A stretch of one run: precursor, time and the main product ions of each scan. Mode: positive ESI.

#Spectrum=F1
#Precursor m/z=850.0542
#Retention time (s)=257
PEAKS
808.0047 : 9999
803.9789 : 2531
792.3566 : 2468
675.9611 : 2279
661.7498 : 2595
564.9615 : 2722
512.7992 : 2468
431.9710 : 2785
339.9290 : 2405
295.1803 : 2405
241.1590 : 2722
220.9696 : 3100
216.9613 : 2531
189.0488 : 2468

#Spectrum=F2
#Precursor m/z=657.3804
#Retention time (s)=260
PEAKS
657.3821 : 1063
640.3644 : 1084
552.1047 : 1128
438.2429 : 1084
435.4184 : 1128
402.9399 : 1279
341.9652 : 1063
318.1553 : 1106
294.9993 : 1041
222.1418 : 2495
221.1917 : 1041
221.1393 : 9999
205.1416 : 1214
114.8593 : 1214

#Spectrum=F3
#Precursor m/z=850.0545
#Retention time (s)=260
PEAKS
808.0006 : 9999
688.1764 : 2380
664.1331 : 3281
654.4083 : 2275
572.7778 : 2221
563.9666 : 2275
553.9910 : 2275
438.0846 : 2593
366.0056 : 2275
362.7726 : 2328
359.9539 : 2221
337.9067 : 2539
299.9355 : 2221
170.9454 : 2221

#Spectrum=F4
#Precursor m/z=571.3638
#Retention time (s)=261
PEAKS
553.3463 : 1406
529.3038 : 1224
446.3250 : 1111
394.9930 : 998
383.2312 : 1020
362.1320 : 1111
341.1999 : 975
233.1348 : 1134
222.1402 : 1134
221.1400 : 9999
193.0210 : 1269
181.0864 : 1224
152.9567 : 998
140.9583 : 1020

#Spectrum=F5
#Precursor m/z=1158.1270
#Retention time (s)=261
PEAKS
944.0084 : 2275
943.9595 : 1754
931.7633 : 1800
720.8578 : 2558
696.2557 : 2132
638.9463 : 1943
315.1200 : 1848
279.9069 : 1754
240.9396 : 1943
238.1795 : 1896
237.1111 : 9999
177.1734 : 2417
87.9766 : 2464
79.9438 : 2369

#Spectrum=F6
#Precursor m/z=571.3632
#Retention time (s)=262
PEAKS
553.3462 : 3864
529.3265 : 2016
529.2396 : 1891
517.2844 : 1806
500.2974 : 1765
419.4779 : 1806
241.1157 : 2016
233.1444 : 2016
232.1245 : 2016
221.1372 : 9999
205.1545 : 2226
202.2452 : 1891
184.9961 : 1638
143.8487 : 1891

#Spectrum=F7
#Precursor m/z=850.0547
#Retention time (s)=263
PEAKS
808.9961 : 3161
808.0047 : 9999
655.9696 : 2773
637.9002 : 2517
521.9755 : 3291
517.1033 : 2644
418.9563 : 2580
315.2260 : 3547
301.1394 : 2968
267.0062 : 2580
257.2878 : 3161
248.9163 : 2968
204.9943 : 2517
101.1206 : 2710

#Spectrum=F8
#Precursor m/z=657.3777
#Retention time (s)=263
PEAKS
657.3719 : 1831
639.3765 : 939
544.7588 : 1174
539.8228 : 1009
420.2569 : 1033
373.2410 : 962
331.0815 : 1056
249.1550 : 939
248.1758 : 1103
223.1346 : 1267
222.1443 : 2301
221.1400 : 9999
195.8684 : 962
95.8573 : 1009

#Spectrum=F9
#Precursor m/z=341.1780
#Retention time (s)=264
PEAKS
174.0963 : 2291
173.0964 : 7118
171.0868 : 2259
158.0729 : 6747
157.0651 : 2756
147.0807 : 9999
146.0695 : 2693
145.1040 : 4087
132.0551 : 3252
131.0879 : 2353
129.0736 : 2942
121.0653 : 9350
119.0879 : 3776
117.0718 : 2971

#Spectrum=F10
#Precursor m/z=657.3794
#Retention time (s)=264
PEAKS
640.3683 : 1094
535.7846 : 825
488.9664 : 902
349.1686 : 1056
290.1550 : 806
259.1622 : 883
233.1385 : 787
221.1406 : 9999
221.0733 : 825
206.1502 : 1036
177.1073 : 1113
136.9258 : 1056
135.0505 : 787
123.0415 : 845

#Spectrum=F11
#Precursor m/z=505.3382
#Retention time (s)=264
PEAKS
505.3355 : 9999
392.8010 : 1666
349.1797 : 1805
349.1128 : 1389
343.2325 : 1354
330.2711 : 1319
328.1657 : 1597
327.8269 : 1284
290.1143 : 2118
242.9086 : 1493
236.1598 : 1284
235.1485 : 1771
171.0808 : 1284
165.0690 : 1389

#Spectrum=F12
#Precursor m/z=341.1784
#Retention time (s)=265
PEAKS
173.0978 : 9999
172.0850 : 2705
171.0816 : 3073
161.0976 : 3527
159.0844 : 3808
158.0751 : 8529
157.0670 : 2727
147.0811 : 7768
135.0800 : 3159
132.0573 : 3464
129.0698 : 2834
128.0620 : 3269
121.0665 : 5737
119.0862 : 3896

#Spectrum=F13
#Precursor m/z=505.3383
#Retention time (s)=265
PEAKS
505.3325 : 9999
459.2928 : 805
436.4738 : 901
403.1476 : 692
394.9101 : 805
380.1284 : 950
345.8886 : 886
329.2049 : 692
313.1729 : 918
256.0030 : 773
197.1128 : 741
174.0954 : 757
171.0781 : 709
125.1121 : 709

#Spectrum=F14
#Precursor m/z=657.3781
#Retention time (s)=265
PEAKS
639.3524 : 1105
551.2819 : 895
479.2841 : 1257
393.8232 : 991
291.1322 : 1047
277.8762 : 1105
222.1414 : 914
221.1406 : 9999
197.0569 : 1047
179.0940 : 933
117.0043 : 991
110.9953 : 933
107.9654 : 972
97.0751 : 857

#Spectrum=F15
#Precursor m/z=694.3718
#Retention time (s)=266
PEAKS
651.1284 : 2270
554.5484 : 2944
492.1445 : 2270
448.1223 : 3803
445.2247 : 2270
437.1227 : 2331
435.1982 : 2944
357.1387 : 2392
253.1577 : 2639
251.1493 : 9999
250.9711 : 2514
231.1159 : 2270
227.1453 : 2575
219.0773 : 2700

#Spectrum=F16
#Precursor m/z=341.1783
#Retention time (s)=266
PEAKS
197.0968 : 1883
173.0967 : 8534
161.0938 : 3667
159.0809 : 2364
158.0715 : 5971
148.0843 : 1904
147.0813 : 9999
146.0708 : 1804
145.0987 : 2946
145.0655 : 2304
132.0578 : 2824
131.0524 : 1824
121.0660 : 5932
119.0856 : 2224

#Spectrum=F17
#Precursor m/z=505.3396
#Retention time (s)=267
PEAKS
505.3358 : 9999
494.6949 : 469
490.4148 : 519
489.6966 : 429
483.8170 : 409
476.2862 : 409
389.2624 : 419
388.3323 : 389
314.8796 : 419
273.1617 : 419
228.0428 : 419
225.0442 : 549
124.0812 : 399
123.1208 : 419

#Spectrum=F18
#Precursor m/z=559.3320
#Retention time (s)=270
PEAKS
559.3268 : 4150
544.3132 : 2500
381.4334 : 2549
374.9890 : 2400
359.1425 : 3049
358.3509 : 2900
355.1931 : 2749
341.1780 : 2350
334.8842 : 2549
251.1436 : 2300
250.1389 : 7900
249.1344 : 9999
221.1426 : 3149
221.0821 : 2549

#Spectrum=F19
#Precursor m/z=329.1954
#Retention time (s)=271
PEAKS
299.2049 : 988
282.9016 : 1048
222.1417 : 3003
221.2388 : 1169
221.1401 : 9999
187.1081 : 1271
178.1337 : 988
173.0947 : 1028
172.1235 : 1089
171.0812 : 2076
147.0787 : 1129
145.1070 : 1109
131.0513 : 1472
107.0450 : 1089

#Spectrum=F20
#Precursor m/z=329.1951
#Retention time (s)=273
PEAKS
268.0674 : 4033
221.1410 : 9999
212.9636 : 3193
201.9000 : 3110
180.9873 : 3613
173.1093 : 3781
171.0806 : 3025
168.1258 : 3781
162.0983 : 3025
161.0938 : 5292
156.9403 : 3696
128.0656 : 3025
122.0741 : 5629
107.9674 : 3276

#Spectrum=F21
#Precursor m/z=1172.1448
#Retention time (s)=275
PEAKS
1163.5835 : 1555
943.9847 : 1852
648.8804 : 1555
633.0939 : 1555
555.1343 : 1518
426.3788 : 1482
302.0243 : 1518
253.1165 : 1593
252.1390 : 1555
251.1258 : 9999
250.9427 : 2037
221.1560 : 1777
129.9872 : 1963
95.9430 : 1666

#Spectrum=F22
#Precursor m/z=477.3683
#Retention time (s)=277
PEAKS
475.2578 : 897
471.2874 : 992
399.7381 : 840
388.4699 : 916
351.3997 : 935
319.0931 : 859
315.1978 : 840
251.1801 : 2270
250.1798 : 9999
246.9827 : 820
211.1032 : 992
202.1151 : 973
187.0946 : 1030
167.0772 : 897

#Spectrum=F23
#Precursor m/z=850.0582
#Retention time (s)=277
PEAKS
809.0124 : 7065
808.1606 : 2885
808.0041 : 9999
691.7729 : 2588
687.5758 : 2785
676.7791 : 2438
675.9768 : 2737
655.9976 : 3034
497.9587 : 2737
417.6783 : 2488
339.9438 : 2387
299.9181 : 3034
233.1384 : 2339
173.0492 : 2289

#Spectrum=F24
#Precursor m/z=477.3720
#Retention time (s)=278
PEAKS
415.9879 : 776
413.1270 : 701
409.9172 : 852
371.4438 : 720
299.7251 : 966
289.0947 : 720
259.1653 : 909
252.8158 : 682
251.1837 : 2253
250.1756 : 9999
233.1475 : 890
174.0980 : 852
90.9072 : 720
72.8873 : 1004

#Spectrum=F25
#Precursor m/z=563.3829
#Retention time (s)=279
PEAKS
563.3777 : 9999
447.2800 : 685
440.3033 : 1012
433.8705 : 685
331.1903 : 795
313.2097 : 685
297.1121 : 654
274.1661 : 638
258.1538 : 810
253.1228 : 841
250.1848 : 654
216.2613 : 669
140.9560 : 748
62.0571 : 795

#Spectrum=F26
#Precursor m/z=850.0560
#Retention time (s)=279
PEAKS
810.9920 : 1639
808.9855 : 3115
808.0870 : 1763
807.9988 : 9999
805.9046 : 2171
606.0222 : 1557
583.9833 : 1557
533.5294 : 1681
488.1963 : 1681
393.0809 : 1598
359.9462 : 2336
328.1728 : 1721
250.1771 : 2990
136.0677 : 1885

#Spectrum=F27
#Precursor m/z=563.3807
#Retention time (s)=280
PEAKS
563.3769 : 9999
491.2353 : 389
371.1830 : 406
337.2666 : 389
333.1963 : 406
327.9565 : 464
300.1353 : 389
279.1782 : 455
266.7625 : 414
251.1887 : 695
250.1735 : 1001
220.2070 : 431
213.1031 : 455
185.8336 : 389

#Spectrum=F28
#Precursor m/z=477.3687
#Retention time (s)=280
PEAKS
419.1317 : 1254
406.7360 : 1254
405.1641 : 1151
351.1087 : 1483
319.1570 : 1254
305.1140 : 1355
287.1421 : 1151
277.0738 : 1483
265.1591 : 1483
251.1776 : 2276
250.1794 : 9999
250.1110 : 1406
199.1101 : 1254
173.0963 : 1177

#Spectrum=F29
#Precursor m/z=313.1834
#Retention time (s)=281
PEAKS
187.1068 : 1427
174.1016 : 1682
173.0971 : 9999
159.0803 : 3171
158.0741 : 8090
157.0678 : 1529
148.0859 : 1620
147.0813 : 9550
145.1008 : 2495
145.0653 : 2281
133.0993 : 1351
132.0578 : 2053
121.0661 : 2854
119.0851 : 2040

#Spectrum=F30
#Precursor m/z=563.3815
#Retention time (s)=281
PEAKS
563.3773 : 9999
559.8194 : 282
556.3120 : 267
491.2177 : 282
488.7198 : 267
436.1702 : 298
385.2482 : 256
369.1374 : 251
327.0201 : 251
315.1978 : 251
273.1291 : 303
268.1914 : 277
250.1762 : 909
134.8192 : 287

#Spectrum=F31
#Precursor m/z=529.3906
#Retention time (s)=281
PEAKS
484.3846 : 6410
483.3799 : 5761
482.3874 : 6303
448.8135 : 4890
342.2613 : 8368
341.1338 : 5761
315.8094 : 4782
239.8750 : 4782
222.1516 : 4890
221.1376 : 6088
147.0821 : 5541
143.0907 : 5107
140.1438 : 9999
123.1208 : 4782

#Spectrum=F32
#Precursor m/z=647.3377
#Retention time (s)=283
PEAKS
436.8647 : 4711
401.2207 : 8173
400.2259 : 7690
395.9034 : 5000
370.9607 : 4711
323.9788 : 5288
304.8394 : 4326
266.1874 : 4135
252.1548 : 4519
251.1546 : 9999
209.1040 : 3942
161.0308 : 5097
146.9325 : 4423
123.0856 : 4711

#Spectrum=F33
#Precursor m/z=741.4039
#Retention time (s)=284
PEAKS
741.3952 : 9999
727.3599 : 2300
726.4071 : 3034
452.2735 : 1821
418.2330 : 3034
404.2553 : 1981
362.1889 : 2588
359.9539 : 1725
316.2411 : 1693
304.8395 : 1885
302.2433 : 1693
302.2186 : 2013
274.2057 : 2459
234.1698 : 1885

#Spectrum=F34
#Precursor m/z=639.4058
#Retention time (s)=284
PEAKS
639.3997 : 9999
637.3929 : 2193
625.3838 : 3838
624.3808 : 8227
623.3403 : 1838
413.2646 : 1581
399.2467 : 1903
358.2529 : 1677
343.2122 : 1710
333.2145 : 1581
261.1717 : 1516
238.1121 : 1548
235.1515 : 1516
221.1404 : 1903

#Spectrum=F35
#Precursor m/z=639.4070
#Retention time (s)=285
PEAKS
639.3978 : 6323
627.3829 : 939
626.3752 : 1987
625.3860 : 5742
624.3763 : 9999
622.4276 : 939
580.3665 : 1315
517.3297 : 892
454.3161 : 1080
453.3073 : 861
420.7141 : 892
343.2327 : 1142
329.2101 : 2113
221.1396 : 1205

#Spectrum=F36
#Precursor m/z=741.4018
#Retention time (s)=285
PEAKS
741.4022 : 9999
727.3829 : 4055
726.3729 : 6152
609.3420 : 4685
417.1822 : 3427
374.2222 : 3427
313.1834 : 3845
301.2138 : 6572
298.9950 : 3286
274.1200 : 3427
272.1957 : 3845
245.1781 : 3357
242.0871 : 3567
152.0841 : 3567

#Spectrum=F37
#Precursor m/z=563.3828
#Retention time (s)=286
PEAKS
561.3618 : 9823
558.5204 : 6842
468.2763 : 9471
455.7252 : 9471
418.0933 : 7194
396.8306 : 8600
396.3985 : 6842
390.8782 : 8420
347.1890 : 7545
323.1553 : 9999
302.2007 : 8073
272.1628 : 6666
249.1331 : 7194
173.0975 : 8952

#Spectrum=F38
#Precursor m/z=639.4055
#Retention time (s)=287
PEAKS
639.4047 : 9999
625.4159 : 4672
605.9437 : 4953
402.8358 : 4580
365.1416 : 4765
347.2169 : 6542
330.2110 : 4484
274.1529 : 4580
258.1793 : 4580
251.1350 : 4672
246.0702 : 5512
140.0972 : 4392
123.0414 : 4672
110.8548 : 4392

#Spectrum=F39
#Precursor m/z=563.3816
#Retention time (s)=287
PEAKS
561.3544 : 9824
504.9424 : 6315
502.1644 : 7368
422.9008 : 7543
360.8983 : 8596
360.2445 : 6841
341.2440 : 6140
337.1204 : 8596
327.1892 : 9999
292.8461 : 6140
234.9012 : 6315
229.1292 : 7017
208.8536 : 7017
187.9476 : 5789

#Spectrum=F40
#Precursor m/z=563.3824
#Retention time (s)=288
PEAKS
561.5678 : 7048
561.3557 : 9999
546.1255 : 5903
545.3119 : 6723
525.2501 : 5410
490.7326 : 6723
411.9305 : 6558
373.2027 : 5410
249.1394 : 6393
249.0483 : 6230
219.0802 : 7868
188.1387 : 5737
174.0114 : 5244
169.0510 : 5572

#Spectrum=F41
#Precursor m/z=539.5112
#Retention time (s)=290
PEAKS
535.6875 : 7778
480.4785 : 7963
479.6674 : 7778
424.4822 : 7035
420.2325 : 7592
390.1506 : 8334
376.9028 : 7406
370.9414 : 8520
325.1691 : 9999
311.1965 : 8149
292.9176 : 7406
254.8292 : 7778
181.0489 : 8334
168.9811 : 7221

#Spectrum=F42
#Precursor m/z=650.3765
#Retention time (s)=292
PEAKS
576.3410 : 3286
431.8704 : 3567
414.2685 : 3357
402.2249 : 3076
401.2332 : 6645
400.2248 : 6015
362.9050 : 3147
341.2256 : 3357
254.1497 : 3008
251.1497 : 9999
240.9180 : 3496
223.1108 : 4055
207.1342 : 3217
99.0915 : 3008

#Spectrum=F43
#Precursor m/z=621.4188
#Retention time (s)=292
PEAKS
621.4155 : 9999
618.3724 : 1010
605.4147 : 1114
583.3861 : 1191
512.7947 : 958
461.1926 : 1218
449.3785 : 1191
411.8375 : 1088
384.9513 : 1166
292.9312 : 984
245.1687 : 1321
233.9231 : 1528
162.0578 : 1295
159.1069 : 1218

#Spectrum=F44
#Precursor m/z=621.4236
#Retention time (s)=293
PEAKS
621.4154 : 9999
589.9810 : 715
588.0005 : 715
420.0408 : 768
418.7243 : 873
382.0204 : 873
312.8630 : 908
302.1869 : 698
297.1773 : 768
274.0211 : 715
237.8848 : 733
221.1442 : 768
213.1119 : 751
125.0208 : 960

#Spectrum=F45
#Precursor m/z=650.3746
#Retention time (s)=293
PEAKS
608.4008 : 2795
475.2143 : 3044
453.1965 : 2610
398.2115 : 2920
326.6962 : 3044
278.1615 : 2856
261.1909 : 3230
254.0229 : 2546
252.1561 : 2671
251.1506 : 9999
250.1708 : 2856
221.1324 : 3540
207.1572 : 3479
99.0915 : 3603

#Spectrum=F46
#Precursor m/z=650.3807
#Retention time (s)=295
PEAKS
537.4027 : 3801
441.9044 : 4296
404.8998 : 4545
295.1634 : 3635
256.9848 : 4711
252.1580 : 3471
251.1464 : 9999
229.1353 : 4792
225.1221 : 3635
209.1212 : 3718
206.9482 : 4133
173.0911 : 4050
154.0960 : 3718
131.0058 : 4379

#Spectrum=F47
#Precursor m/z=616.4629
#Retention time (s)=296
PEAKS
604.7491 : 6030
553.7754 : 6508
485.7852 : 9999
480.9849 : 7460
439.9485 : 7616
371.2253 : 6191
347.1705 : 6347
343.0960 : 7299
327.9998 : 6825
309.0831 : 6347
298.8712 : 6982
286.1750 : 7299
225.1370 : 7934
179.0195 : 6347

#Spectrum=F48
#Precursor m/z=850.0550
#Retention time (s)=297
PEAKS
839.9829 : 2739
838.9565 : 2739
810.0028 : 2739
809.0061 : 5893
808.1187 : 3034
807.9984 : 9999
799.2236 : 3154
786.4131 : 2440
699.9792 : 2500
451.9689 : 2619
363.3755 : 2739
309.6818 : 3452
268.8765 : 2798
173.0911 : 2678

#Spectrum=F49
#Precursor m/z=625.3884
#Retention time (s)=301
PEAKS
625.3853 : 9086
623.3678 : 3249
622.4213 : 5839
611.3199 : 3249
610.3687 : 9999
413.2683 : 2944
329.2057 : 3654
303.2272 : 6596
302.2177 : 4567
301.2139 : 6650
272.1877 : 3047
234.1665 : 4060
233.1615 : 4721
152.0865 : 3047

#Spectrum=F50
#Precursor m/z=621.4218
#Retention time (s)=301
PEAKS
621.4248 : 9999
619.3932 : 2827
610.3758 : 4170
610.3398 : 3674
471.0322 : 1802
451.4988 : 2085
427.7646 : 1979
352.8822 : 1590
345.2076 : 1590
329.1933 : 1837
302.2167 : 1590
246.1802 : 1766
246.1602 : 1555
171.0754 : 1908

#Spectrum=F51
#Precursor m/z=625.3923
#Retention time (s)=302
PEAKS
625.3854 : 9999
622.4221 : 1404
612.3536 : 1557
611.3691 : 5405
610.3629 : 7289
439.2917 : 1211
329.2020 : 3076
303.2276 : 3288
302.2201 : 4211
301.2120 : 2519
272.1890 : 1307
247.1722 : 1597
246.1750 : 1808
233.1660 : 1250

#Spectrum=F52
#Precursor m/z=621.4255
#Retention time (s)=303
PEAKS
621.4210 : 6186
619.4024 : 9276
610.3652 : 9999
600.5712 : 3222
557.3073 : 3222
386.9413 : 3816
302.2140 : 3881
301.2118 : 3354
271.0573 : 3816
269.1210 : 3027
263.2276 : 3156
246.1734 : 5263
205.1339 : 3552
139.0719 : 3420

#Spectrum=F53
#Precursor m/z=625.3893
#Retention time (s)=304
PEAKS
625.3867 : 8686
622.4220 : 3552
610.3639 : 9999
450.7932 : 2842
319.8651 : 3059
303.8881 : 2895
303.2243 : 4372
302.2222 : 5029
287.1995 : 3115
246.1769 : 3989
221.1443 : 3332
133.9817 : 3225
115.0577 : 3059
71.0235 : 2842

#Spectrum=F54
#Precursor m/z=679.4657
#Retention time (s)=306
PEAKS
649.7734 : 6666
637.3882 : 6666
600.3184 : 7960
546.7912 : 8884
532.9782 : 7405
471.4778 : 9629
456.8522 : 6851
437.1937 : 7590
395.8245 : 8145
392.3082 : 9629
361.7271 : 9999
353.9115 : 8514
236.9343 : 7405
91.8586 : 8145

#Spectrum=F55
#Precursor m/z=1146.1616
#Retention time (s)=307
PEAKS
944.9933 : 4333
943.9877 : 9999
856.6131 : 4221
819.2255 : 4555
803.0934 : 3999
782.2323 : 4333
649.5498 : 4777
495.8602 : 5444
347.1556 : 4555
241.0694 : 3554
226.9713 : 3889
225.1493 : 6889
221.1324 : 4777
177.0119 : 3554

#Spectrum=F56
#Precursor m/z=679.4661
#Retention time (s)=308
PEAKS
679.4564 : 9999
664.3738 : 576
569.4147 : 460
536.7476 : 370
461.8768 : 362
443.0597 : 411
434.7705 : 362
421.3430 : 362
370.9836 : 444
353.8551 : 387
344.9268 : 354
313.9587 : 362
309.1425 : 444
135.0573 : 387

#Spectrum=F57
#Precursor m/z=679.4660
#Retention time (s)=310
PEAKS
679.4596 : 9999
677.6538 : 212
664.6708 : 224
603.4229 : 245
577.9998 : 220
563.4507 : 207
561.1760 : 245
553.4564 : 249
543.7834 : 224
538.7964 : 203
420.7219 : 203
365.8681 : 207
260.1560 : 207
214.0395 : 224

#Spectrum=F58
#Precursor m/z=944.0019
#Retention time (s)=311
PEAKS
806.7404 : 9999
765.0543 : 8638
699.0150 : 9999
694.3973 : 9999
691.4059 : 7954
675.1434 : 7954
554.0231 : 8184
423.2322 : 7730
396.7906 : 9775
382.0746 : 7730
264.1939 : 7954
250.9015 : 8184
218.9504 : 9775
133.9838 : 7954

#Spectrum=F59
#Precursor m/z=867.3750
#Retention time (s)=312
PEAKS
790.0488 : 500
603.9852 : 491
584.9058 : 471
456.1606 : 481
455.1700 : 1384
454.1697 : 2837
453.1668 : 9999
437.1915 : 1404
355.3277 : 422
353.1289 : 412
319.1781 : 471
300.1143 : 500
257.1026 : 520
221.1411 : 510

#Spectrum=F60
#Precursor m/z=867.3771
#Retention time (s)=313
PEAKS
456.1641 : 335
455.1643 : 1771
454.1743 : 3088
453.1679 : 9999
452.7645 : 379
452.4512 : 379
438.2042 : 469
437.1978 : 818
431.8416 : 357
387.1413 : 350
378.1171 : 409
312.8803 : 484
302.1973 : 335
295.9400 : 379

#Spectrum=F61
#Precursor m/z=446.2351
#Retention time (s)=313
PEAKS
389.8441 : 2427
277.1534 : 3933
209.0464 : 2671
204.0949 : 2281
185.9856 : 2281
179.0522 : 3737
178.0510 : 9999
173.0991 : 4272
159.0869 : 2671
150.0221 : 2475
148.0836 : 2622
147.0811 : 3786
135.0776 : 2717
134.0622 : 2281

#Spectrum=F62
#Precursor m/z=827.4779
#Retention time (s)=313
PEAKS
765.7323 : 799
601.9918 : 818
516.1761 : 743
439.1989 : 1394
438.1997 : 2715
437.1954 : 9999
417.2757 : 706
415.2008 : 725
306.1369 : 836
282.0020 : 762
267.1820 : 948
262.2116 : 743
262.0827 : 669
203.0443 : 967

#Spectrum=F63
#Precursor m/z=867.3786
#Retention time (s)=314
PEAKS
681.5560 : 1357
594.2815 : 963
530.7929 : 914
495.1203 : 1210
456.1757 : 938
455.1718 : 2370
454.1735 : 2766
453.1672 : 9999
453.0920 : 1111
450.8184 : 889
437.1837 : 1506
435.2603 : 1136
281.8882 : 1333
133.9816 : 1062

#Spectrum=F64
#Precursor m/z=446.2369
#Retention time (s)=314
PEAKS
228.1572 : 670
180.0505 : 711
179.0527 : 1218
178.0522 : 9999
171.0794 : 1094
161.0408 : 725
158.0668 : 738
150.0464 : 670
132.8597 : 711
132.0443 : 1368
124.1322 : 698
121.0669 : 1765
116.9957 : 766
100.9626 : 725

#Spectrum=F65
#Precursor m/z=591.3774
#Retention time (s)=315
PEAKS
591.3727 : 9999
558.2758 : 3047
498.4695 : 3244
488.3325 : 2981
422.9459 : 2715
399.1970 : 3244
345.1449 : 3112
250.1613 : 3576
186.1185 : 3708
177.1098 : 3444
167.9891 : 3642
150.0562 : 4106
124.9919 : 2915
57.0225 : 3510

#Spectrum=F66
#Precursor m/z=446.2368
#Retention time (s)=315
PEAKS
410.2035 : 1066
323.8320 : 1168
312.1840 : 1045
301.2155 : 1004
267.1755 : 1045
260.1371 : 1127
227.1423 : 1147
179.0547 : 1127
178.0485 : 9999
173.0992 : 1229
171.0837 : 1045
169.1132 : 1086
145.1215 : 1106
134.0637 : 2234

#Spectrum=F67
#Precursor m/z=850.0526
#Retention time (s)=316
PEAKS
809.0214 : 3606
808.9731 : 4965
808.0025 : 9999
789.4296 : 3537
679.0179 : 3264
657.8851 : 3264
504.8934 : 3674
438.2178 : 3332
437.2133 : 5576
437.1810 : 4150
416.9466 : 2993
371.9965 : 3606
330.9767 : 3945
327.2218 : 3332

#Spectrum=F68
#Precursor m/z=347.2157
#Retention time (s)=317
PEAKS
347.2114 : 9999
330.8536 : 5976
273.1653 : 5000
268.8941 : 6196
241.9851 : 5541
233.1537 : 5107
232.8499 : 4565
185.1072 : 5000
173.1173 : 6738
167.1442 : 4672
159.1146 : 4455
158.0669 : 4455
148.0952 : 4890
103.9725 : 6738

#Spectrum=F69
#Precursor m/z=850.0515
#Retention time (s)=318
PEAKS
842.9733 : 1695
809.9610 : 1520
808.0065 : 9999
735.4767 : 1520
693.9943 : 1872
437.2393 : 1555
360.1767 : 1837
337.8189 : 1837
331.1831 : 1872
311.9203 : 1555
237.9370 : 1520
158.9640 : 1626
147.0749 : 1802
50.0213 : 1766

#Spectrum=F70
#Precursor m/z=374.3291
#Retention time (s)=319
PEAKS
327.2180 : 2636
326.1208 : 4030
288.1547 : 2636
286.9734 : 2325
272.1529 : 2636
271.1426 : 2636
255.2328 : 9999
253.1164 : 2015
233.1627 : 2946
226.9472 : 2946
193.9235 : 3410
158.9463 : 3410
158.0868 : 2248
119.0888 : 3488

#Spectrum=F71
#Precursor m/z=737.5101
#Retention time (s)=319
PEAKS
693.0505 : 7308
686.3445 : 8653
599.0457 : 8270
597.0064 : 8079
568.9256 : 9616
568.5886 : 7308
553.2647 : 9999
488.8208 : 7882
419.8326 : 9807
341.2587 : 8079
317.2115 : 9999
221.1145 : 7882
137.0584 : 9036
108.0315 : 8462

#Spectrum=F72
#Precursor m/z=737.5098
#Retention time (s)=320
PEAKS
728.3260 : 7680
505.8194 : 6606
459.5315 : 6786
456.8476 : 6786
449.1930 : 8036
413.2807 : 8393
331.1866 : 6962
323.1517 : 6962
272.2515 : 9999
263.0502 : 6786
243.0449 : 8573
241.2765 : 6962
147.8942 : 6962
147.0796 : 9647

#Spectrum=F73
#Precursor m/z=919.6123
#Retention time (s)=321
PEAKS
904.5655 : 1438
790.9779 : 4099
789.9951 : 9999
677.9743 : 6415
657.9670 : 1931
565.9661 : 5512
453.9472 : 4655
433.9557 : 3176
433.9299 : 2038
389.9347 : 1738
362.9126 : 1760
321.9271 : 1545
250.9111 : 2081
247.9325 : 1503

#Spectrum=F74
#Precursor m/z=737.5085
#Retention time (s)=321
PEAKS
737.4984 : 9999
692.1810 : 951
573.2538 : 973
494.1553 : 907
443.0806 : 796
442.3059 : 1283
418.2397 : 995
331.2228 : 863
329.2516 : 840
317.2150 : 818
265.0164 : 840
247.1579 : 1062
221.1382 : 863
145.0615 : 907

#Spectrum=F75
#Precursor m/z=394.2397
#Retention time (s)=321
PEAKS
302.2768 : 4260
230.1939 : 4782
187.1055 : 4521
187.0810 : 4348
171.0777 : 9999
161.0947 : 5654
160.0775 : 4087
159.0994 : 3999
159.0818 : 5478
149.0273 : 6957
135.0827 : 4782
133.0961 : 4782
95.0891 : 4521
86.8768 : 4260

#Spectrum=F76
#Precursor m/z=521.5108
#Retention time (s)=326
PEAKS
519.3235 : 8244
428.8605 : 9471
368.9700 : 9999
357.9929 : 9294
350.2627 : 7194
343.9295 : 7194
325.1871 : 7716
189.9338 : 7894
187.1164 : 7716
173.9877 : 7544
155.0239 : 8244
111.9851 : 8421
102.0715 : 9999
95.0076 : 7716

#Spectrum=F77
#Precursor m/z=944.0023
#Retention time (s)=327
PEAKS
779.7689 : 6721
671.0085 : 8525
640.3210 : 5901
637.3581 : 5901
615.4070 : 7701
538.2661 : 8195
517.8237 : 8846
484.7551 : 6556
452.7182 : 6392
447.1751 : 6062
267.1692 : 6227
251.1447 : 5901
248.9919 : 9999
129.9964 : 8689

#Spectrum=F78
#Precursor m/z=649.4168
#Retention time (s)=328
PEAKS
649.4167 : 9999
647.3507 : 2157
646.3839 : 2695
628.3409 : 1960
603.4150 : 3774
602.9985 : 1814
548.1743 : 1814
521.1488 : 2303
412.8361 : 1911
371.2332 : 1814
313.2048 : 1960
282.8551 : 1814
267.1822 : 2353
80.0471 : 2549

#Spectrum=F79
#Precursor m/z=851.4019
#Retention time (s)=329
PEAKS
809.0289 : 2126
808.0045 : 7148
706.0158 : 2126
675.9902 : 3122
655.3096 : 2307
583.9537 : 2081
571.2924 : 2398
461.9796 : 1900
440.2032 : 2036
438.2002 : 3257
437.1959 : 9999
317.2010 : 1991
258.8930 : 2171
236.9740 : 2217

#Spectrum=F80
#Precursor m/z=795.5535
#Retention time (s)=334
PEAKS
795.5445 : 9999
793.5049 : 2761
736.4045 : 2392
732.7041 : 2392
506.2174 : 2944
473.1986 : 3252
460.2738 : 2392
393.8938 : 2514
393.1318 : 2883
385.1580 : 2639
366.1841 : 2822
337.1274 : 2392
265.3209 : 2700
250.0793 : 2944

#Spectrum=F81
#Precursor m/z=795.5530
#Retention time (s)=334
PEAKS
706.3907 : 9077
661.9490 : 7846
594.8586 : 7229
536.2678 : 7537
525.2725 : 8925
345.9549 : 9077
295.1733 : 7537
293.1541 : 9999
276.1567 : 7229
270.1111 : 7694
254.1623 : 7229
173.0935 : 7229
107.0717 : 8925
106.0670 : 7076

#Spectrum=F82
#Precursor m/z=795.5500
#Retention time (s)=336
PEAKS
795.5406 : 9999
671.5955 : 1376
603.3693 : 1946
407.0771 : 1276
406.1019 : 1811
400.1956 : 1376
388.1873 : 1577
369.0692 : 1276
319.2173 : 1208
311.0139 : 1477
270.1962 : 1644
198.8405 : 1410
155.8451 : 1276
107.9653 : 1308

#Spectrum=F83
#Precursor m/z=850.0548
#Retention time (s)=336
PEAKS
847.5612 : 3257
808.9958 : 3711
808.0009 : 9999
782.3543 : 3635
693.9761 : 3181
583.8475 : 4167
581.9831 : 3181
409.0753 : 3257
405.1198 : 3559
405.0798 : 3105
343.3206 : 4697
310.8700 : 3181
268.0153 : 3257
258.9633 : 3711

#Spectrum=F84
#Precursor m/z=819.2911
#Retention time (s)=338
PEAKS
577.9667 : 3249
496.2901 : 2500
438.3127 : 4150
438.2025 : 3701
437.1950 : 9999
407.0954 : 3899
406.0864 : 2350
405.0911 : 9198
358.8972 : 2250
218.0210 : 2350
208.0347 : 2649
198.0583 : 2849
190.8043 : 2400
155.0178 : 2849

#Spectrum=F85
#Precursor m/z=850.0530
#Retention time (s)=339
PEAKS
810.0342 : 2207
809.0099 : 2347
808.0064 : 9999
575.8681 : 2207
575.8108 : 2113
563.9861 : 2394
521.2619 : 1925
487.2732 : 2394
358.1586 : 1877
301.1636 : 2159
298.1868 : 1925
252.1390 : 2065
250.8796 : 1925
216.9145 : 1971

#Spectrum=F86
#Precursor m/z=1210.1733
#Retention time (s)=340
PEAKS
910.4352 : 1093
801.6388 : 953
415.2697 : 1000
386.3388 : 1581
309.1705 : 1442
307.1680 : 1000
291.1571 : 1744
290.1569 : 1883
289.1522 : 9999
286.1110 : 1093
251.1003 : 1395
233.0920 : 2348
102.8653 : 1256
81.9133 : 884

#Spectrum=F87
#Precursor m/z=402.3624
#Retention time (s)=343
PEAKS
292.3421 : 1307
286.2927 : 1278
283.2620 : 9999
283.2130 : 1080
280.2065 : 1449
211.2679 : 1221
209.0779 : 1136
208.0805 : 1505
207.0511 : 1278
197.1210 : 1477
191.0049 : 1477
138.0949 : 1193
135.0873 : 1108
129.9894 : 1307

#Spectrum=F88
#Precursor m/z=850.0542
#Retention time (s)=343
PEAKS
810.0404 : 1963
808.9999 : 2009
808.1884 : 2237
808.0074 : 9999
792.8326 : 1781
563.9736 : 2739
537.4346 : 2329
413.2481 : 1872
410.8685 : 1872
319.9325 : 1734
221.1411 : 2968
192.9546 : 2146
188.9339 : 2282
135.0018 : 1963

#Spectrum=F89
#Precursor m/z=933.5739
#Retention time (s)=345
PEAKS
931.5405 : 5788
919.5400 : 7013
868.5016 : 6840
685.4633 : 5961
677.0789 : 6489
605.7523 : 6663
537.7806 : 5611
518.8515 : 7541
490.9659 : 5961
347.1813 : 6312
288.9254 : 9999
229.1050 : 8069
172.0791 : 9298
125.0519 : 7895

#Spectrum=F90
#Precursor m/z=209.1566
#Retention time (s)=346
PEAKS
209.1527 : 4021
196.1359 : 3152
195.1366 : 3044
194.1314 : 3803
193.1258 : 4672
179.1155 : 9999
177.0939 : 4565
176.7868 : 1631
138.0949 : 5976
133.0987 : 4782
129.1693 : 6196
125.0942 : 4130
110.9806 : 3261
107.0820 : 3152

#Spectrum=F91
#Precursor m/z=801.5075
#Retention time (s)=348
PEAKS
789.9213 : 3359
763.8441 : 2901
705.2436 : 2748
703.0888 : 3131
625.3604 : 3969
550.4874 : 2748
542.1929 : 3206
457.1113 : 4275
418.2299 : 2748
408.1891 : 9999
407.1851 : 4275
353.0356 : 2748
261.1716 : 3359
222.1427 : 3436

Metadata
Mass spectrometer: maXis
Extract: methanol
Dose: 10 µM
Run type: standard
Data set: NIH Pharmacologically Active Library
